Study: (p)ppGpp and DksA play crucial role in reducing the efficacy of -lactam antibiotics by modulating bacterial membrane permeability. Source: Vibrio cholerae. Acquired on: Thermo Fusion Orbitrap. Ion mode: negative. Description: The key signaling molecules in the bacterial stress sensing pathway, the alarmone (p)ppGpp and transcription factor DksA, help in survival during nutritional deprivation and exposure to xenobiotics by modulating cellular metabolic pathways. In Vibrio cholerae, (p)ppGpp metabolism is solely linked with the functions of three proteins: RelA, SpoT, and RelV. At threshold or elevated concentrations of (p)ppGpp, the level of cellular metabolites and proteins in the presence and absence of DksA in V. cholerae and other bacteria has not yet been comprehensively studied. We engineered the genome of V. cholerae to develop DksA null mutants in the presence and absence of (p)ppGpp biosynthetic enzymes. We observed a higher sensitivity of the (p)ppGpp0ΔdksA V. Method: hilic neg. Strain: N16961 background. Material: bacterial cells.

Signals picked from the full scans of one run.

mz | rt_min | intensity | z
157.9081 | 2.18 | 5.8e3 | -
375.2485 | 2.18 | 5.4e3 | -
192.9586 | 2.18 | 5.1e3 | -
199.8050 | 2.21 | 4.1e4 | -
119.9469 | 2.21 | 3.9e4 | -
117.9285 | 2.21 | 3.4e4 | -
320.0737 | 2.21 | 2.6e4 | -
98.0246 | 2.21 | 2.4e4 | -
464.5880 | 2.21 | 2.3e4 | -
614.4507 | 2.21 | 1.9e4 | -
690.3807 | 2.21 | 1.8e4 | -
184.9858 | 2.21 | 1.8e4 | -
174.9569 | 2.21 | 1.8e4 | -
98.9667 | 2.21 | 1.6e4 | -
199.0015 | 2.21 | 1.5e4 | -
988.1089 | 2.21 | 1.4e4 | -
692.3783 | 2.21 | 1.4e4 | -
628.4277 | 2.21 | 1.3e4 | -
986.1114 | 2.21 | 1.0e4 | -
83.0137 | 2.21 | 9.3e3 | -
764.3130 | 2.21 | 9.2e3 | -
990.1059 | 2.21 | 8.7e3 | -
213.1861 | 2.21 | 8.7e3 | -
598.4769 | 2.21 | 8.6e3 | -
672.4097 | 2.21 | 8.0e3 | -
600.4743 | 2.21 | 8.0e3 | -
522.5468 | 2.21 | 7.5e3 | -
433.6486 | 2.21 | 7.2e3 | -
762.3162 | 2.21 | 6.8e3 | -
526.5415 | 2.21 | 6.5e3 | -
112.9991 | 2.21 | 5.9e3 | -
620.4425 | 2.21 | 5.7e3 | -
136.8630 | 2.21 | 5.0e3 | -
387.2755 | 2.21 | 4.9e3 | -
96.9696 | 2.24 | 4.2e4 | -
181.9804 | 2.24 | 2.3e4 | -
262.0125 | 2.24 | 2.1e4 | -
240.9241 | 2.24 | 1.8e4 | -
343.8227 | 2.24 | 1.6e4 | -
146.9659 | 2.24 | 1.5e4 | -
612.4535 | 2.24 | 1.0e4 | -
780.2875 | 2.24 | 9.3e3 | -
984.1141 | 2.24 | 9.2e3 | -
118.9268 | 2.24 | 8.0e3 | -
271.8873 | 2.24 | 7.3e3 | -
421.7498 | 2.24 | 7.1e3 | -
347.8172 | 2.24 | 6.8e3 | -
493.6849 | 2.24 | 6.7e3 | -
112.9878 | 2.24 | 6.7e3 | -
246.0386 | 2.24 | 6.5e3 | -
108.0215 | 2.24 | 6.4e3 | -
167.8367 | 2.24 | 6.2e3 | -
161.9135 | 2.24 | 6.1e3 | -
374.6816 | 2.24 | 5.6e3 | 3
450.6117 | 2.24 | 5.6e3 | -
676.4041 | 2.24 | 5.4e3 | -
182.9300 | 2.24 | 5.0e3 | -
115.0035 | 2.27 | 4.0e4 | -
123.0216 | 2.27 | 2.8e4 | -
221.9501 | 2.27 | 2.7e4 | -
204.0279 | 2.27 | 2.7e4 | -
190.0122 | 2.27 | 2.2e4 | -
286.8605 | 2.27 | 1.8e4 | -
345.8199 | 2.27 | 1.6e4 | -
380.1102 | 2.27 | 1.5e4 | -
269.8901 | 2.27 | 1.3e4 | -
232.9756 | 2.27 | 1.3e4 | -
419.7525 | 2.27 | 1.3e4 | -
474.2217 | 2.27 | 1.3e4 | -
122.0414 | 2.27 | 1.1e4 | -
403.3068 | 2.27 | 1.0e4 | -
94.0296 | 2.27 | 9.1e3 | -
417.7554 | 2.27 | 8.2e3 | -
778.2898 | 2.27 | 6.6e3 | -
348.9253 | 2.27 | 6.4e3 | -
122.0374 | 2.27 | 6.2e3 | -
184.0615 | 2.27 | 4.8e3 | -
110.9756 | 2.30 | 2.5e4 | -
80.9650 | 2.30 | 1.5e4 | -
222.9763 | 2.30 | 1.4e4 | -
231.0446 | 2.30 | 1.4e4 | -
114.9339 | 2.30 | 1.3e4 | -
207.0024 | 2.30 | 1.1e4 | -
674.4069 | 2.30 | 1.0e4 | -
262.0393 | 2.30 | 9.7e3 | -
317.0992 | 2.30 | 7.7e3 | -
189.8614 | 2.30 | 6.5e3 | -
507.5812 | 2.30 | 6.2e3 | -
319.0897 | 2.30 | 6.2e3 | -
190.8611 | 2.30 | 6.1e3 | -
583.5112 | 2.30 | 5.1e3 | -
344.0989 | 2.33 | 2.5e4 | -
256.0940 | 2.33 | 1.3e4 | -
206.9832 | 2.33 | 1.2e4 | -
306.0387 | 2.33 | 1.1e4 | -
284.0625 | 2.33 | 9.7e3 | -
91.0295 | 2.33 | 9.2e3 | -
219.8455 | 2.33 | 9.1e3 | -
263.8896 | 2.33 | 8.2e3 | -
459.2027 | 2.33 | 7.0e3 | -
177.8448 | 2.33 | 6.5e3 | -
162.9398 | 2.33 | 6.5e3 | -
154.8686 | 2.33 | 5.8e3 | -
316.0820 | 2.33 | 5.6e3 | -
217.0031 | 2.36 | 4.1e4 | -
259.8164 | 2.36 | 3.1e4 | -
362.0690 | 2.36 | 2.0e4 | -
290.0648 | 2.36 | 1.4e4 | -
181.0273 | 2.36 | 1.2e4 | -
130.9572 | 2.36 | 1.1e4 | -
170.0238 | 2.36 | 9.9e3 | -
276.8249 | 2.36 | 9.2e3 | -
203.0093 | 2.36 | 9.1e3 | -
261.8925 | 2.36 | 9.0e3 | -
201.0255 | 2.36 | 8.4e3 | -
137.0454 | 2.36 | 7.9e3 | -
266.7961 | 2.36 | 6.9e3 | -
361.7133 | 2.36 | 6.8e3 | -
435.2696 | 2.36 | 6.4e3 | -
221.8426 | 2.36 | 6.1e3 | -
116.0796 | 2.36 | 5.4e3 | -
118.9694 | 2.36 | 5.0e3 | -
164.0716 | 2.36 | 4.9e3 | -
256.8222 | 2.36 | 4.8e3 | -
254.9352 | 2.39 | 3.9e4 | -
239.9876 | 2.39 | 2.9e4 | -
127.0154 | 2.39 | 1.1e4 | -
290.8406 | 2.39 | 9.6e3 | -
268.7932 | 2.39 | 9.2e3 | -
112.0165 | 2.39 | 7.9e3 | -
258.8192 | 2.39 | 6.2e3 | -
314.7310 | 2.39 | 5.7e3 | -
436.0015 | 2.39 | 5.5e3 | -
164.0352 | 2.39 | 5.0e3 | -
372.9886 | 2.39 | 4.9e3 | -
333.0091 | 2.42 | 4.6e4 | -
228.9425 | 2.42 | 3.7e4 | -
218.9833 | 2.42 | 3.2e4 | -
366.0944 | 2.42 | 2.4e4 | -
212.9685 | 2.42 | 2.3e4 | -
243.0278 | 2.42 | 1.7e4 | -
229.0121 | 2.42 | 1.4e4 | -
230.9396 | 2.42 | 1.4e4 | -
156.0068 | 2.42 | 1.2e4 | -
220.9803 | 2.42 | 9.3e3 | -
434.0045 | 2.42 | 8.8e3 | -
134.8660 | 2.42 | 7.9e3 | -
305.8924 | 2.42 | 6.8e3 | -
406.9495 | 2.42 | 6.5e3 | -
195.0874 | 2.42 | 5.8e3 | -
189.0339 | 2.44 | 1.4e4 | -
99.0450 | 2.44 | 9.9e3 | -
143.0348 | 2.44 | 9.0e3 | -
264.0728 | 2.44 | 5.5e3 | -
320.8703 | 2.47 | 4.8e4 | -
92.0252 | 2.47 | 4.7e4 | -
318.8732 | 2.47 | 4.4e4 | -
161.0454 | 2.47 | 4.0e4 | -
389.1203 | 2.47 | 3.2e4 | -
266.9226 | 2.47 | 2.4e4 | -
173.0049 | 2.47 | 2.4e4 | -
322.8675 | 2.47 | 1.9e4 | -
286.8911 | 2.47 | 1.8e4 | -
304.8965 | 2.47 | 1.6e4 | -
302.8991 | 2.47 | 1.6e4 | -
306.8934 | 2.47 | 6.5e3 | -
508.6888 | 2.47 | 6.1e3 | -
123.9019 | 2.47 | 6.0e3 | -
394.8028 | 2.47 | 5.6e3 | -
136.0281 | 2.50 | 4.7e4 | -
210.9608 | 2.50 | 3.5e4 | -
360.9983 | 2.50 | 3.0e4 | -
336.9516 | 2.50 | 1.9e4 | -
268.9198 | 2.50 | 1.8e4 | -
371.0500 | 2.50 | 1.5e4 | -
320.9776 | 2.50 | 9.4e3 | -
215.8864 | 2.50 | 9.1e3 | -
227.1039 | 2.50 | 8.8e3 | -
312.8195 | 2.50 | 8.2e3 | -
127.0763 | 2.50 | 5.5e3 | -
386.7522 | 2.50 | 5.4e3 | -
306.9411 | 2.50 | 5.0e3 | -
382.9583 | 2.50 | 4.9e3 | -
263.0191 | 2.53 | 4.4e4 | -
377.1203 | 2.53 | 4.2e4 | 1
221.0667 | 2.53 | 3.6e4 | -
243.9681 | 2.53 | 2.9e4 | -
217.0121 | 2.53 | 2.7e4 | -
187.0014 | 2.53 | 2.5e4 | -
330.2037 | 2.53 | 2.5e4 | -
417.0568 | 2.53 | 2.1e4 | -
325.0793 | 2.53 | 2.1e4 | -
164.9538 | 2.53 | 1.9e4 | -
311.0987 | 2.53 | 1.8e4 | -
146.9829 | 2.53 | 1.8e4 | -
103.0399 | 2.53 | 1.7e4 | -
487.1319 | 2.53 | 1.7e4 | -
225.0629 | 2.53 | 1.6e4 | -
234.9759 | 2.53 | 1.2e4 | -
279.0974 | 2.53 | 1.1e4 | -
